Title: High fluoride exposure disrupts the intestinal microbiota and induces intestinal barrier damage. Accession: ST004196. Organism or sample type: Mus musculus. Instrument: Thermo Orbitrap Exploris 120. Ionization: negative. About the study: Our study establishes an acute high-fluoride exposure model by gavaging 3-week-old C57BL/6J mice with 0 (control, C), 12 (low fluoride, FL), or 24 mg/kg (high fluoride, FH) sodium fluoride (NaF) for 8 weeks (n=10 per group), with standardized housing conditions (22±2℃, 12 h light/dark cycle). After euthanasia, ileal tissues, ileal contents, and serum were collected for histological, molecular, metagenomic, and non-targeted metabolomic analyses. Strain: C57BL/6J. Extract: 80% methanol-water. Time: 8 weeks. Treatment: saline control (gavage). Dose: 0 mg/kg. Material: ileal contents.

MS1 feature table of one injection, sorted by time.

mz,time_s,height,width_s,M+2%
344.182,197,5.5e5,2,-
128.035,197,5.2e5,3,-
358.161,197,4.8e5,3,-
323.134,197,2.0e6,2,-
75.009,197,1.3e6,12,-
290.114,197,1.2e6,2,-
543.241,197,4.7e5,3,-
278.106,198,2.4e6,3,5
417.103,198,1.2e6,2,-
284.125,198,1.3e6,2,-
483.155,198,1.2e6,2,-
252.087,198,6.5e5,2,-
322.153,199,5.7e5,2,28
260.104,199,3.6e6,2,-
365.145,199,9.3e5,2,-
554.282,199,8.7e5,3,-
853.261,199,7.3e5,3,14
439.183,199,6.6e5,3,-
411.074,199,6.4e5,6,-
431.119,199,1.7e6,2,-
243.171,199,1.3e6,2,-
284.026,199,9.7e5,8,-
316.187,199,5.2e5,3,-
259.155,200,6.1e5,2,-
382.113,200,4.4e5,2,-
240.037,200,1.4e6,5,-
643.294,200,7.2e5,2,-
524.272,201,9.6e5,3,-
493.230,201,5.5e5,3,-
305.970,201,8.6e5,3,-
307.085,201,3.4e6,3,5
162.056,201,1.6e6,2,-
399.188,201,7.9e5,3,-
207.043,201,7.2e5,2,-
274.033,201,6.1e5,3,-
188.035,201,5.5e5,2,-
435.080,201,5.0e5,2,-
372.071,201,5.4e5,3,-
352.103,201,4.5e5,2,-
422.156,202,8.1e5,2,-
769.203,202,7.0e5,2,12
366.887,202,4.9e5,3,-
368.884,202,4.4e5,3,-
246.098,202,6.2e5,2,-
275.023,202,4.9e5,3,-
316.187,202,4.8e5,2,-
425.102,203,1.9e6,3,-
289.165,203,6.4e5,2,-
397.098,203,5.3e5,2,-
242.996,203,1.3e6,4,5
263.140,203,5.2e5,2,-
435.188,203,1.2e6,8,-
628.330,203,8.4e5,2,-
201.077,203,6.7e5,2,-
333.028,203,6.3e5,3,-
313.086,203,4.6e5,3,-
536.236,203,6.0e5,2,-
188.092,203,5.4e5,2,-
353.153,204,8.5e5,2,-
356.182,204,6.6e5,3,-
343.198,204,6.2e5,2,-
566.207,204,5.1e5,3,-
474.256,204,1.5e6,2,-
470.261,204,6.2e5,2,-
207.069,204,1.6e6,3,9
230.996,204,1.0e6,5,-
203.092,204,9.6e5,2,-
252.087,205,2.2e6,2,-
487.240,205,4.7e5,2,-
443.070,205,4.4e5,2,-
300.135,205,1.1e6,2,-
402.133,205,7.6e5,2,-
565.249,205,1.2e6,2,-
258.991,205,9.6e5,4,-
243.171,205,8.9e5,2,-
387.165,205,8.0e5,2,-
246.098,205,1.6e6,2,-
375.130,205,1.5e6,2,7
411.107,205,1.0e6,2,34
255.088,205,6.7e5,2,-
281.106,205,5.5e5,3,-
193.050,205,4.4e5,3,-
259.155,206,1.5e6,2,-
358.197,206,8.0e5,2,-
220.061,206,1.9e6,2,-
622.186,206,4.6e5,4,-
245.012,206,1.8e6,4,5
271.047,206,1.2e6,2,-
539.287,206,1.0e6,2,-
261.088,206,5.9e5,4,-
377.123,207,9.4e5,2,-
359.170,207,4.7e5,2,-
401.156,207,9.8e5,2,-
344.182,207,5.4e5,2,-
587.234,207,6.7e5,2,-
485.225,207,1.9e6,2,-
333.134,207,1.6e6,2,-
563.234,208,1.7e6,2,-
465.143,208,5.4e5,3,-
553.205,208,4.5e5,2,27
